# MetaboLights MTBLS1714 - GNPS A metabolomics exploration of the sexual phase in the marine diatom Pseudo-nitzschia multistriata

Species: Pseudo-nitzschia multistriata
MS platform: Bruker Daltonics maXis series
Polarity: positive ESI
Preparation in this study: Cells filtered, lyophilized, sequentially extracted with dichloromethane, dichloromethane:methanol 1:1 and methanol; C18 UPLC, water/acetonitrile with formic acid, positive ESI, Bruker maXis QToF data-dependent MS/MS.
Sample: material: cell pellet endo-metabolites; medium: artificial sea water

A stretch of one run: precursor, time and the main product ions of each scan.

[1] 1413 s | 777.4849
(417.2226,4)
(419.2389,6)
(431.2029,11)
(431.2380,7)
(432.2072,9)
(433.2541,14)
(434.2597,7)
(445.2192,20)
(445.2546,5)
(446.2238,9)
(447.2336,13)
(448.2367,5)
(459.2357,11)
(460.2416,13)
(461.2499,12)
(462.2515,5)
(505.2435,6)
(775.5609,6)
(777.4846,100)

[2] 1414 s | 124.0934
(62.9325,7)
(64.9309,10)
(79.0587,7)
(83.0648,7)
(106.0704,8)
(107.0787,4)
(122.1025,82)
(124.0931,100)

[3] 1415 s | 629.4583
(90.9814,11)
(561.4689,100)
(562.4723,36)
(563.4745,8)
(627.5532,9)

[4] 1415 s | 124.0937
(62.9323,11)
(64.9307,11)
(77.0428,6)
(79.0581,4)
(82.0691,3)
(83.0649,6)
(106.0706,7)
(107.0774,3)
(122.1025,75)
(124.0929,100)

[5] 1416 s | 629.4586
(90.9813,15)
(561.4686,100)
(562.4724,39)
(563.4738,8)
(627.5505,4)

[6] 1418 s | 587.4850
(585.4672,4)
(585.5410,16)
(587.4854,100)

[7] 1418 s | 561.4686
(559.4905,5)
(559.5254,11)
(561.4696,100)

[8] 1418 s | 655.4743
(90.9816,11)
(587.4854,100)
(588.4886,36)
(589.4907,7)
(653.5682,5)

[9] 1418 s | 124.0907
(62.9323,8)
(64.9307,10)
(77.0426,4)
(79.0588,5)
(83.0652,5)
(106.0708,6)
(122.1026,84)
(124.0931,100)

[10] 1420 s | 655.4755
(90.9812,13)
(587.4850,100)
(588.4891,42)
(589.4926,7)
(653.5723,5)

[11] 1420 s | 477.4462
(477.4456,100)

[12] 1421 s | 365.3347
(81.0741,7)
(90.9806,5)
(95.0909,14)
(123.1230,4)
(129.0766,6)
(141.0772,7)
(142.0849,25)
(143.0882,5)
(145.1076,4)
(157.1088,48)
(158.9709,4)
(159.1243,44)
(160.1274,4)
(365.3348,100)

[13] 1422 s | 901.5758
(226.9595,6)
(430.2298,6)
(431.2027,9)
(431.2368,6)
(433.2549,5)
(444.2090,6)
(444.2473,8)
(445.2171,10)
(445.2548,14)
(446.2244,8)
(447.2346,5)
(459.2343,61)
(459.2702,9)
(460.2402,34)
(461.2483,16)
(473.2502,36)
(474.2546,14)
(487.2662,18)
(488.2726,6)
(503.2602,6)
(505.2414,9)
(515.2617,15)
(516.2647,6)
(575.2845,100)
(576.2875,38)
(577.2914,7)
(591.2451,8)
(625.2852,14)
(883.5645,13)
(885.5786,16)
(886.5836,8)
(899.5586,29)
(901.5697,19)

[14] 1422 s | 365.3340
(67.0581,6)
(81.0748,9)
(90.9814,7)
(95.0905,21)
(123.1227,5)
(129.0759,6)
(142.0844,27)
(143.0898,5)
(157.1086,55)
(158.1125,7)
(158.9715,7)
(159.1245,46)
(160.1279,8)
(365.3347,100)

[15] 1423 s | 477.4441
(475.4289,3)
(477.4454,100)

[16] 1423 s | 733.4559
(403.2074,4)
(404.2129,3)
(417.2215,7)
(418.2278,4)
(419.2369,8)
(431.2031,12)
(431.2396,5)
(432.2075,7)
(432.2448,4)
(433.2153,5)
(433.2557,13)
(434.2599,7)
(445.2187,19)
(445.2547,4)
(446.2244,15)
(447.2318,10)
(448.2389,3)
(459.2332,5)
(460.2415,15)
(461.2492,11)
(462.2515,4)
(473.2524,6)
(474.2583,4)
(505.2401,4)
(533.2737,3)
(599.4853,3)
(673.4313,3)
(733.4561,100)

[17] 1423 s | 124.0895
(62.9324,8)
(64.9307,10)
(77.0427,4)
(79.0582,6)
(83.0650,5)
(106.0707,6)
(107.0774,3)
(121.9718,3)
(122.1022,71)
(124.0929,100)

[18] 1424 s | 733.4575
(403.2059,3)
(404.2142,2)
(417.2218,6)
(418.2286,5)
(419.2378,4)
(420.2439,1)
(431.2027,12)
(431.2392,4)
(432.2076,7)
(432.2451,2)
(433.2157,2)
(433.2543,12)
(434.2594,5)
(444.2465,2)
(445.2188,15)
(445.2534,3)
(446.2244,11)
(446.2603,2)
(447.2332,10)
(447.2692,1)
(448.2393,2)
(459.2340,7)
(459.2730,2)
(460.2416,13)
(461.2491,12)
(462.2534,3)
(473.2488,3)
(474.2570,4)
(477.2470,2)
(491.2620,2)
(505.2418,6)
(506.2448,2)
(533.2736,4)
(673.4330,3)
(674.4353,2)
(733.4569,100)

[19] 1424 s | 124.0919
(62.9326,10)
(64.9308,8)
(79.0585,5)
(83.0647,7)
(106.0707,5)
(107.0786,4)
(122.1021,76)
(124.0929,100)

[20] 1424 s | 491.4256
(489.4463,4)
(491.4249,100)

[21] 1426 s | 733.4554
(403.2068,4)
(404.2141,2)
(405.2224,4)
(417.1857,2)
(417.2238,6)
(418.2286,4)
(419.2380,5)
(420.2430,2)
(431.2026,12)
(431.2377,5)
(432.2083,7)
(432.2449,4)
(433.2175,3)
(433.2546,15)
(434.2609,6)
(445.2186,19)
(445.2536,4)
(446.2251,14)
(446.2607,2)
(447.2332,10)
(448.2375,3)
(449.2448,2)
(459.2346,8)
(460.2415,18)
(461.2491,13)
(462.2539,3)
(473.2512,5)
(474.2574,3)
(477.2469,2)
(505.2410,5)
(505.2777,2)
(506.2432,2)
(519.2580,2)
(533.2737,4)
(673.4329,4)
(733.4574,100)

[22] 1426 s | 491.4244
(491.4245,100)

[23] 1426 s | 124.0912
(62.9326,7)
(64.9307,12)
(77.0428,4)
(79.0587,6)
(83.0645,7)
(106.0704,7)
(122.1024,86)
(124.0929,100)

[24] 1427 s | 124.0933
(62.9324,7)
(64.9306,8)
(77.0431,4)
(79.0584,4)
(82.0694,3)
(83.0645,8)
(106.0704,4)
(107.0779,3)
(122.1024,56)
(124.0931,100)

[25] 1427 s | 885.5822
(431.2023,10)
(432.2086,7)
(433.2544,14)
(434.2596,7)
(445.2188,16)
(446.2245,12)
(447.2347,12)
(448.2389,5)
(459.2354,21)
(460.2419,41)
(461.2498,31)
(462.2544,9)
(473.2512,6)
(474.2565,4)
(475.2299,6)
(476.2384,5)
(477.2448,6)
(488.2384,4)
(489.2463,5)
(491.2600,5)
(503.2624,12)
(504.2650,4)
(505.2417,14)
(506.2446,6)
(533.2742,40)
(534.2780,15)
(591.2806,8)
(592.2867,9)
(593.2961,40)
(594.2996,17)
(608.2841,5)
(609.2918,23)
(610.2954,7)
(867.5727,7)
(868.5725,6)
(885.5814,100)

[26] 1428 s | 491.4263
(491.4251,100)
(491.4587,5)

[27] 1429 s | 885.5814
(417.2227,4)
(431.2032,13)
(431.2386,4)
(432.2084,7)
(432.2456,5)
(433.2549,17)
(434.2600,8)
(445.2190,15)
(446.2257,13)
(447.2334,15)
(448.2387,6)
(459.2350,28)
(460.2425,42)
(461.2489,34)
(462.2531,10)
(473.2511,7)
(474.2572,4)
(475.2300,4)
(476.2366,4)
(477.2447,5)
(489.2458,4)
(503.2625,7)
(505.2419,16)
(506.2443,8)
(519.2566,5)
(533.2742,42)
(534.2770,16)
(591.2812,4)
(592.2884,8)
(593.2964,35)
(594.2993,13)
(609.2922,15)
(610.2957,4)
(867.5696,8)
(868.5728,5)
(885.5817,100)

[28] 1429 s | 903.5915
(226.9611,11)
(417.2232,11)
(431.2025,19)
(433.2545,26)
(434.2597,10)
(435.2668,8)
(444.2455,7)
(445.2190,31)
(445.2533,16)
(446.2243,20)
(446.2607,9)
(447.2335,20)
(448.2382,8)
(459.2349,60)
(460.2412,73)
(461.2483,38)
(473.2503,42)
(474.2569,17)
(477.2458,8)
(487.2662,17)
(488.2707,10)
(505.2419,27)
(515.2621,12)
(516.2659,8)
(519.2569,9)
(533.2739,26)
(534.2754,10)
(575.2849,100)
(576.2883,35)
(593.2955,20)
(625.2869,15)
(627.2590,8)
(885.5800,30)
(886.5834,25)
(887.5880,7)
(901.5731,9)

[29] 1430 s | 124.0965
(62.9326,9)
(64.9305,10)
(79.0589,6)
(83.0651,4)
(106.0704,9)
(107.0778,3)
(122.1024,73)
(124.0931,100)

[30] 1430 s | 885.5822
(431.2033,12)
(432.2087,7)
(432.2467,3)
(433.2166,4)
(433.2555,15)
(434.2603,7)
(445.2193,15)
(446.2259,13)
(447.2336,14)
(448.2382,5)
(459.2352,23)
(460.2427,41)
(461.2493,34)
(462.2535,10)
(473.2509,6)
(474.2565,4)
(475.2308,4)
(476.2369,4)
(477.2451,4)
(489.2455,3)
(491.2617,3)
(503.2632,8)
(505.2421,15)
(506.2455,5)
(519.2573,4)
(533.2739,37)
(534.2776,14)
(591.2808,4)
(592.2884,8)
(593.2966,35)
(594.2998,14)
(609.2921,16)
(610.2953,4)
(867.5713,8)
(868.5743,6)
(885.5815,100)

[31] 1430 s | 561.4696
(559.4887,6)
(559.5247,7)
(561.4691,100)

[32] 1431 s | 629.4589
(90.9813,12)
(561.4684,100)
(562.4711,32)
(563.4758,5)
(627.5519,5)

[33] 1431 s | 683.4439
(613.5016,17)
(614.5069,8)
(683.4435,100)

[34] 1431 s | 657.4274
(90.9814,10)
(587.4838,70)
(588.4883,39)
(589.4890,8)
(655.5833,15)
(657.4268,100)

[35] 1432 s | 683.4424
(613.5014,8)
(614.5045,4)
(683.4432,100)

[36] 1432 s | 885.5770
(431.2032,12)
(432.2088,7)
(433.2546,15)
(434.2603,9)
(445.2181,15)
(446.2251,14)
(447.2336,13)
(448.2382,5)
(459.2350,27)
(460.2420,45)
(461.2139,5)
(461.2487,33)
(462.2209,5)
(462.2516,10)
(473.2514,6)
(475.2299,9)
(476.2359,8)
(477.2450,9)
(488.2375,5)
(503.2626,19)
(504.2672,6)
(505.2411,16)
(506.2445,6)
(519.2574,5)
(533.2736,43)
(534.2766,14)
(591.2801,10)
(592.2879,9)
(593.2964,37)
(594.2997,13)
(608.2828,8)
(609.2920,39)
(610.2953,13)
(867.5700,12)
(868.5742,8)
(885.5807,100)

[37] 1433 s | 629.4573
(90.9813,14)
(561.4684,100)
(562.4714,40)
(563.4760,6)

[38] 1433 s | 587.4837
(311.2697,4)
(529.4029,3)
(585.4690,62)
(585.5413,15)
(587.4839,100)

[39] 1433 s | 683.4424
(613.5013,2)
(614.5026,1)
(683.4431,100)

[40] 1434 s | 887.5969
(420.2466,6)
(421.2536,8)
(433.2546,10)
(445.2182,9)
(446.2249,8)
(447.2336,11)
(449.2495,6)
(459.2346,14)
(460.2425,22)
(461.2144,12)
(461.2486,18)
(462.2206,10)
(462.2528,7)
(475.2299,19)
(476.2364,19)
(477.2443,15)
(488.2379,11)
(489.2455,14)
(503.2629,40)
(504.2660,18)
(505.2414,9)
(521.2743,8)
(533.2737,18)
(534.2766,8)
(591.2808,17)
(592.2863,11)
(593.2959,17)
(594.2997,8)
(608.2839,17)
(609.2917,88)
(610.2950,35)
(611.2974,8)
(867.5688,16)
(868.5724,11)
(885.5803,23)
(887.5962,100)
